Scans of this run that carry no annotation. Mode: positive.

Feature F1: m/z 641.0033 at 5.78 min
        mass         Int.
     622.068          124
     604.021          193
     603.025           95
     602.025          999
     601.022          116
     598.053           83
     542.771           97
     538.854          150
     530.930          138
     509.054          104
     495.980          238
     481.773           85
     371.316          134
     342.280           91
     311.052          134
     301.226           83
     210.935          158
     115.093          215

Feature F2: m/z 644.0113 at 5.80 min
        mass         Int.
     644.006          999
     639.969          123
     622.028          140
     604.024          194
     602.024          722
     583.041          140
     541.998          140
     498.165          155
     455.750          134
     445.726          141
     413.969          104
     401.045          107
     393.866          141
     357.205           96
     186.957          113
     162.996          120
     157.025          146
     102.072          132

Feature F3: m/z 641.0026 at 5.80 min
        mass         Int.
     641.011          874
     603.032          489
     602.384          317
     602.026          999
     601.970          287
     601.063          216
     581.020          199
     518.019          192
     495.501          206
     454.963          209
     453.982          192
     422.027          246
     416.440          253
     362.270          348
     322.880          277
     308.759          230
     280.981          250
     213.048          310

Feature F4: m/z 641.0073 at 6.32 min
        mass         Int.
     641.003          363
     602.004          999
     565.190          347
     554.971          379
     547.969          326
     546.005          315
     539.996          369
     461.862          369
     459.207          411
     411.994          443
     396.933          599
     383.316          320
     379.051          283
     369.298          390
     369.185          417
     324.257          331
     273.913          374
     140.067          502

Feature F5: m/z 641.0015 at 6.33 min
        mass         Int.
     640.997          101
     616.342          129
     603.017           96
     602.028          999
     581.997          195
     581.068          150
     558.015          136
     535.203          160
     501.338          106
     501.012          150
     499.307          111
     462.176          104
     425.742          219
     400.789          120
     369.238          113
     362.857          120
     313.192          129
     176.074          146

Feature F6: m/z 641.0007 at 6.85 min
        mass         Int.
     602.946          298
     602.027          701
     561.033          247
     555.167          282
     540.923          318
     539.978          237
     533.026          303
     499.742          272
     450.906          464
     387.276          293
     352.294          434
     342.291          429
     325.278          494
     309.214          474
     300.982          282
     248.856          348
     185.053          298
     115.083          999

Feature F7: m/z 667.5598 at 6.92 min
        mass         Int.
     667.564          224
     624.044           63
     623.039          181
     622.034          999
     621.965           75
     558.030           56
     539.996           43
     371.204           54
     369.311          132
     353.309           59
     352.288          153
     351.301          191
     333.294           46
     266.211           43
     141.070           41
     116.094           54
     116.070           49
     115.084          284

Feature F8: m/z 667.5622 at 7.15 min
        mass         Int.
     667.560          331
     622.027          999
     558.017          169
     540.006          193
     387.315          196
     377.310          145
     370.315          189
     369.308          600
     353.285          259
     352.284          426
     351.296          989
     333.281          265
     309.283          122
     305.290          114
     237.220          180
     116.090          190
     116.068          433
     115.084          848

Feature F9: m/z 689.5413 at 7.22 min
        mass         Int.
     689.538          261
     685.551           96
     673.501           97
     672.539          165
     602.007          142
     584.985          107
     575.482          114
     561.995          127
     511.205          127
     373.273          107
     179.078          255
     161.091          101
     137.124          118
     137.068          999
     136.940           97
     116.066          140
     115.083          183
      97.096          117

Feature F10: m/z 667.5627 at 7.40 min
        mass         Int.
     667.562          451
     624.034           49
     623.028           50
     622.030          427
     387.325          123
     370.310          100
     369.311          499
     353.285          108
     352.283          476
     351.298          560
     333.287          143
     305.292           81
     237.218           63
     159.073          110
     133.091           63
     116.086           95
     116.066          150
     115.083          999

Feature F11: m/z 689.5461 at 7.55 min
        mass         Int.
     689.545          999
     674.477          143
     671.539          129
     597.066          117
     594.810          145
     575.455          205
     549.482          327
     395.332          148
     391.296          282
     387.302          130
     377.317          306
     374.268          123
     365.063          115
     321.259          145
     182.098          123
     138.067          180
     137.066          817
     115.080          121

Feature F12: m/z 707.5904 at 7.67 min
        mass         Int.
     705.502          208
     649.023          166
     622.033          265
     579.371          232
     563.506          314
     454.222          292
     453.229          274
     395.342          169
     395.322          171
     377.321          412
     327.047          154
     311.242          147
     207.184          229
     190.070          145
     180.091          229
     174.874          152
     115.086          999
      96.088          182

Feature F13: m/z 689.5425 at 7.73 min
        mass         Int.
     689.543          999
     687.562          130
     671.524           95
     633.024           82
     626.248           99
     576.510          114
     576.471          107
     575.465          145
     550.490          296
     549.485          318
     515.139           92
     463.948           88
     391.288          178
     377.311          229
     137.067          383
     115.084          147
     109.876           82
     109.101          150

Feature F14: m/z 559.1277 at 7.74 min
        mass         Int.
     559.127          999
     413.241           26
     377.079           26
     359.061           64
     358.069           72
     357.074          133
     356.057           50
     300.071           68
     286.016           36
     285.008           41
     283.043           36
     282.047           35
     266.999           35
     226.038           50
     225.879           27
     225.040           66
     223.062           82
     149.039           28

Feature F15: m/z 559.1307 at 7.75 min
        mass         Int.
     559.131          999
     358.061           76
     357.067           97
     356.070          110
     341.029           33
     301.053           52
     287.006           75
     283.044           45
     281.048           47
     268.996           69
     268.000           63
     228.036           32
     227.039           45
     226.049           52
     225.057           77
     224.060           35
     223.064           62
     207.029           30

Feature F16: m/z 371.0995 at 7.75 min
        mass         Int.
     368.418           71
     299.128           80
     299.061          779
     287.002          118
     286.011          149
     285.008          999
     283.161           69
     281.047          195
     271.129           79
     268.981          192
     268.067           69
     267.996          122
     266.997          732
     248.914          127
     227.747           87
     225.040           77
     149.044          102
     147.047           90

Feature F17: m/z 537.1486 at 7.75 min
        mass         Int.
     359.023          111
     357.058          204
     356.067          201
     355.068          775
     301.054           90
     300.058          202
     299.060          615
     287.002          212
     285.004          495
     282.054           99
     281.052          130
     268.998          146
     266.997          999
     226.041           98
     225.045          238
     224.057          121
     223.061          400
     207.031          197

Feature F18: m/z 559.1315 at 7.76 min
        mass         Int.
     559.127          999
     358.068           54
     357.069          110
     302.054           67
     301.057          183
     300.061           55
     299.055           65
     287.003           58
     283.055           89
     268.996           67
     266.990           45
     227.038           65
     226.052           52
     226.037           50
     225.056          121
     223.065           71
     210.028           73
     208.032           55

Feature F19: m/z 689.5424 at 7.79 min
        mass         Int.
     689.544          999
     687.571          174
     577.451          191
     575.467          740
     550.494          265
     549.488          976
     395.326          423
     392.289          232
     391.289          390
     377.316          240
     374.263          303
     373.307          276
     280.283          168
     138.071          294
     137.071          483
     125.086          193
     120.987          156
     115.088          205

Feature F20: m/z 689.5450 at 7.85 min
        mass         Int.
     689.548          999
     575.465          273
     550.489          420
     549.487          768
     539.652          130
     395.326          155
     392.298          165
     391.295          390
     377.322          206
     374.267          220
     313.271          194
     223.081          136
     146.012          180
     137.067          854
     125.130          140
     116.074          139
     115.080          207
     109.107          130

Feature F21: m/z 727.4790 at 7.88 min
        mass         Int.
     725.645          583
     724.389          534
     695.535          890
     683.473          554
     661.311          712
     590.529          920
     589.504          485
     587.362          495
     525.048          583
     433.793          653
     392.867          999
     334.074          534
     311.170          653
     265.229          524
     239.988          841
     186.914          791
     139.105          910
     100.051          949

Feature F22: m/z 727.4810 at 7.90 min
        mass         Int.
     727.485          999
     705.051           96
     695.449          109
     607.094          128
     590.982           96
     590.532          123
     580.361          128
     579.370           99
     575.508          101
     548.281          111
     511.289          109
     472.148          140
     336.262          126
     325.273          102
     303.136          143
     266.249          128
     196.861           96
     105.068          118

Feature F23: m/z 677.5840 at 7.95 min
        mass         Int.
     659.644          130
     413.336          124
     397.350          155
     395.331          362
     380.306          155
     378.290          125
     377.311          141
     369.312          290
     366.255          121
     352.283          146
     351.295          135
     266.251          132
     237.226          118
     192.177          118
     164.145          118
     116.075          164
     115.084          999
     115.055          184

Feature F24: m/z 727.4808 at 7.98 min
        mass         Int.
     727.481          999
     725.142           76
     687.502           69
     669.511           84
     635.729           93
     590.515           75
     589.569           65
     589.522          100
     548.269           65
     522.707           74
     460.193           96
     414.283           96
     413.250           92
     313.214           67
     295.294           79
     184.091           69
     135.123          149
     107.090          107

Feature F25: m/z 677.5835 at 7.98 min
        mass         Int.
     660.573          185
     560.474          156
     423.125          242
     414.331          136
     395.319          365
     379.318          200
     369.300          185
     367.280          154
     352.271          194
     331.267          153
     159.076          164
     137.067          142
     115.147          238
     115.085          999
     113.099          164
     107.933          133
     107.084          171
      95.084          183

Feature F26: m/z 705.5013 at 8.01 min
        mass         Int.
     705.496          904
     579.367          999
     454.220          245
     453.217          852
     398.367          174
     395.328          181
     377.318          233
     356.074          252
     355.062          242
     328.076          342
     327.073          728
     251.011          202
     248.124          173
     227.059          193
     162.075          174
     116.066          214
     115.084          404
     108.082          176

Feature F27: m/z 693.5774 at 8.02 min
        mass         Int.
     693.574          329
     690.547          160
     550.480          202
     549.483          512
     414.340          141
     395.324          523
     379.329          127
     378.308          345
     377.312          486
     359.303          129
     280.253          140
     159.074          202
     153.191          114
     141.062          191
     133.093          260
     121.098          161
     115.084          999
     110.102          112

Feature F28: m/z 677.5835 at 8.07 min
        mass         Int.
     675.404          112
     673.542          112
     466.963          122
     423.333          101
     397.347           91
     379.332          255
     370.312          167
     352.293          140
     351.294          210
     265.266          128
     263.242          102
     237.212          100
     158.080          145
     135.114          108
     133.104          135
     129.102           94
     115.083          999
      99.066          100

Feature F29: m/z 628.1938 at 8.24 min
        mass         Int.
     429.090          171
     371.102          166
     359.030          283
     357.067          184
     356.071          585
     355.071          999
     343.016          114
     341.022          217
     299.062          360
     285.009          534
     282.053          175
     281.048          421
     268.002          221
     267.001          522
     225.045          383
     224.064          228
     223.064          916
     207.027          164

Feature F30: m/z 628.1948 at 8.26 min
        mass         Int.
     371.100          152
     359.029          118
     357.069          196
     356.070          277
     355.069          999
     341.018          118
     300.062          125
     299.062          499
     285.009          302
     281.053          283
     267.001          353
     226.041           77
     225.042          260
     224.063           95
     223.063          573
     207.032          177
     167.054           72
     149.044           92

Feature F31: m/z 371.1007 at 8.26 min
        mass         Int.
     369.422           85
     368.408           83
     300.058           85
     299.061          240
     287.204          100
     287.002           94
     286.293           90
     285.006          999
     284.022           90
     283.062           89
     281.047          361
     280.989           90
     269.988          123
     268.013          241
     266.995          513
     264.966          130
     250.975          132
     149.046          196

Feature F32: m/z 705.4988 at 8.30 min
        mass         Int.
     705.498          999
     703.552           82
     604.570          117
     589.500          115
     580.368          427
     579.363          646
     503.326          142
     454.207          111
     453.219          520
     395.349           79
     360.292           71
     328.088          119
     327.074          343
     284.816           77
     263.230           69
     204.101           93
     154.118           84
     115.084          179

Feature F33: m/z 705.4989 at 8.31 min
        mass         Int.
     705.498          999
     581.361          241
     580.355          351
     579.355          928
     454.229          412
     453.214          470
     453.149          126
     378.296          223
     377.312          143
     340.302          186
     329.074          124
     328.076          131
     327.079          619
     327.004          126
     275.229          131
     259.854          165
     123.110          124
     115.083          154

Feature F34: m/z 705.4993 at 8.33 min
        mass         Int.
     705.498          999
     581.370          163
     580.358          572
     579.352          853
     539.279           91
     467.296          119
     454.224          201
     453.216          850
     388.322           88
     328.082          182
     327.075          261
     313.266           89
     251.045          133
     159.077          102
     157.045          100
     149.135          133
     138.072           88
     116.066          112

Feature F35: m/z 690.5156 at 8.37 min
        mass         Int.
     576.454          149
     551.499          146
     550.496          298
     549.487          686
     414.349          143
     409.149          126
     395.325          680
     378.306          261
     377.316          390
     359.308          246
     331.316          139
     237.218          124
     163.059          112
     159.072          121
     137.066          498
     133.099          197
     116.066          227
     115.085          999

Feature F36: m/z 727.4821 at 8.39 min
        mass         Int.
     727.482          999
     725.554           27
     695.536           32
     684.914           42
     669.817           49
     640.410           43
     589.505           86
     577.284           42
     569.253           39
     519.235           47
     514.971           27
     494.851           39
     459.249           40
     417.229           37
     337.276           59
     320.900           42
     180.003           44
     140.958           32

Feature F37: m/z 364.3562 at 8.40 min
        mass         Int.
     364.356          999
     282.274          505
     240.269          162
     210.193          181
     190.074          106
     163.147          166
     142.120          152
     139.100           94
     128.103          107
     122.106          119
     115.092          115
     114.090          210
     113.096          105
     111.104          114
     111.079          105
     109.099          195
     107.083          120
      97.099          178

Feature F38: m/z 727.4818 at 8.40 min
        mass         Int.
     727.484          999
     723.319           65
     706.488           74
     681.268           45
     668.466           44
     581.391           52
     580.346           35
     579.309           42
     551.313           52
     462.708           36
     411.352           35
     399.349           47
     391.178           39
     364.364           43
     327.297           62
     292.301           58
     197.080           40
      97.126           54

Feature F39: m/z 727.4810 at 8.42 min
        mass         Int.
     727.479          999
     642.373           51
     589.532           60
     576.475           52
     538.480           50
     512.063           55
     454.206           31
     449.063           32
     382.222           33
     340.304           43
     311.292           47
     219.175           31
     202.083           35
     184.884           44
     184.071           67
     175.128           41
     149.127           56
     129.085           32

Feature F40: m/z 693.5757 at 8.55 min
        mass         Int.
     693.572          689
     549.494          257
     396.328          231
     395.322          567
     379.303          205
     378.325          328
     378.292          361
     377.312          679
     359.307          148
     263.232          149
     239.236          167
     227.100          150
     190.899          208
     159.070          161
     133.096          195
     116.088          171
     116.068          422
     115.083          999

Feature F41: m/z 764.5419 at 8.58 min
        mass         Int.
     727.487          251
     720.531          175
     706.498          511
     705.501          999
     621.523          110
     603.532          197
     580.369          182
     579.358          238
     578.515           99
     454.224           90
     453.216          126
     415.128           98
     385.748           94
     373.179          108
     369.340           99
     342.766           88
     271.250          120
      95.081           94

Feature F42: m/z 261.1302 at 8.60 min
        mass         Int.
     261.127          999
     220.146           45
     203.102          136
     184.091          161
     134.067          184

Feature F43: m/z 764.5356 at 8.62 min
        mass         Int.
     727.485          179
     707.511          341
     706.510          838
     705.503          999
     598.209          127
     581.350          143
     579.366          597
     578.512          150
     477.246          122
     453.219          243
     377.187          125
     328.072          170
     327.081          240
     306.919          122
     189.083          145
     164.009          182
     149.157          179
     117.095          182

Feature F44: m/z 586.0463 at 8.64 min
        mass         Int.
     586.051          204
     583.272          155
     559.024          146
     558.015          999
     549.339          106
     461.332           92
     413.961           98
     381.819           92
     373.964           89
     303.969           92
     282.805          106
     270.936           95
     257.024           99
     225.925          106
     168.005           88
     152.148          140
     128.976          152
     110.101          113

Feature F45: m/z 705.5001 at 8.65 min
        mass         Int.
     705.502          893
     604.529           51
     581.375          125
     580.373          221
     579.354          829
     565.347           50
     564.511          102
     563.515           79
     454.216          171
     453.216          999
     377.189           70
     355.066           65
     328.083           90
     327.078          539
     184.890           55
     137.069           78
     109.101           55
      97.075           54

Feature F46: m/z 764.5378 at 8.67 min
        mass         Int.
     728.487          111
     727.471          151
     706.502          441
     705.585          129
     705.494          999
     666.523           98
     611.929          149
     603.540           80
     580.369          174
     579.358          601
     474.377           93
     453.228          137
     407.250           90
     356.280           82
     327.076          196
     291.178           85
     251.057          141
     215.174          129

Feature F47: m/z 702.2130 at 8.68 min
        mass         Int.
     579.360          131
     453.221          112
     429.087          172
     371.098          201
     360.027          119
     359.029          276
     357.068          175
     356.070          353
     355.069          999
     342.017           82
     341.017          227
     327.078          112
     299.061          354
     285.008          226
     281.050          251
     266.998          117
     225.044          175
     223.063          422

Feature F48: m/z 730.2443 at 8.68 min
        mass         Int.
     728.481          999
     727.482          898
     591.540          115
     589.495           97
     575.496          109
     527.456           73
     355.062           73
     344.024           99
     303.268           88
     299.065           74
     297.195           82
     285.015           88
     197.082          104
     183.201           74
     177.157           73
     163.150          110
     137.069           72
     136.122          100

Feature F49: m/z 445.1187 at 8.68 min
        mass         Int.
     359.025          802
     343.015          270
     342.996          250
     342.014          473
     341.015          999
     340.963          100
     324.998           96
     306.120          170
     299.060          236
     295.176          114
     268.003          127
     226.053          121
     225.042          483
     225.018          243
     167.053          969
     149.045          543
     149.016          119
     147.066          518

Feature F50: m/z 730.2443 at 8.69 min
        mass         Int.
     728.485          687
     727.479          999
     727.391           71
     725.403           75
     591.547          109
     590.509           80
     589.573           81
     589.523          167
     589.490           94
     575.511          113
     356.045           75
     325.274           80
     269.003           68
     242.090           78
     226.034           86
     121.057           66
     109.097           71
      95.085           99

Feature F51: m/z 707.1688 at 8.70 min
        mass         Int.
     707.165          999
     705.499          309
     580.358           95
     579.358          231
     454.222           72
     453.218          170
     359.040           69
     358.063           60
     357.067          145
     356.068           73
     355.065          122
     343.017           81
     341.016           69
     328.074           51
     327.080          284
     299.064          101
     281.050           74
     115.082           44

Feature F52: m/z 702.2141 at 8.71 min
        mass         Int.
     579.355          367
     453.218          299
     430.084          238
     429.085          221
     371.096          284
     359.025          303
     357.060          196
     356.065          590
     355.067          999
     341.017          276
     301.063          150
     299.057          626
     285.008          339
     282.054          205
     281.054          190
     266.994          202
     225.041          246
     223.059          465

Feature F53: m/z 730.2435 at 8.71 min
        mass         Int.
     728.488          832
     727.477          999
     653.436           64
     591.514           63
     589.543           56
     563.488           98
     537.377           57
     470.264           74
     429.092           67
     418.990           77
     371.101           62
     341.012           83
     284.806           56
     239.117           61
     197.075          100
     194.999           58
     185.896           60
     182.085           66

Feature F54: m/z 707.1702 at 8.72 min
        mass         Int.
     707.166          999
     705.499          483
     580.357          276
     579.358          679
     566.528           56
     453.216          375
     431.084           66
     358.059           80
     356.062           84
     355.068           74
     341.017           75
     328.083          119
     327.074          550
     286.004           56
     285.006           56
     283.048           57
     251.042          153
     223.065           68

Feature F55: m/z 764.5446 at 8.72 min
        mass         Int.
     727.482          226
     727.409          153
     708.503          125
     707.511          135
     706.507          414
     705.512          999
     580.374          275
     579.360          902
     578.513          128
     501.308          160
     453.219          249
     453.137          156
     385.737          138
     251.033          159
     240.236          157
     164.005          122
     139.118          123
     119.126          128

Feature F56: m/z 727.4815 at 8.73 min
        mass         Int.
     727.482          999
     707.525           29
     685.426           36
     589.520           58
     552.508           30
     388.972           38
     360.034           34
     356.070           27
     318.963           28
     312.146           37
     284.980           30
     282.054           37
     262.115           32
     258.255           32
     203.132           30
     191.081           31
     145.088           36
     137.058           34

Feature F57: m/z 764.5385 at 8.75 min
        mass         Int.
     764.529          102
     743.544           81
     728.482          112
     727.490          335
     706.507          493
     705.497          999
     581.369          178
     580.370          203
     580.325           84
     579.361          674
     576.498           87
     479.297           81
     454.226          206
     453.216          281
     323.175           85
     302.809           85
     184.073           85
     166.987           87

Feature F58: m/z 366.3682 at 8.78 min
        mass         Int.
     366.370          403
     293.180           25
     291.171           23
     285.295          227
     284.783           51
     284.293          999
     255.114           72
     251.096           69
     228.233           37
     149.156           58
     140.109           40
     116.102           64

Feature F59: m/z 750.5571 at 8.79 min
        mass         Int.
     746.538          140
     706.537          168
     706.498          150
     705.501          999
     605.553          276
     579.368          416
     563.508          269
     547.286          133
     454.229          232
     453.227          191
     448.872          182
     429.148          133
     395.312          200
     385.734          133
     327.086          249
     247.140          171
     195.000          154
     134.101          133

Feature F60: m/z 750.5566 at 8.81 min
        mass         Int.
     707.512          138
     706.496          223
     705.565          143
     705.495          999
     607.551          134
     606.548          136
     605.554          138
     580.506          155
     579.356          448
     576.520          144
     460.266          138
     453.249          173
     453.221          161
     253.044          153
     242.850          139
     242.029          191
     229.051          146
     225.015          212

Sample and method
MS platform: maXis
Method: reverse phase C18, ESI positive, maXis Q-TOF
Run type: blank
Project: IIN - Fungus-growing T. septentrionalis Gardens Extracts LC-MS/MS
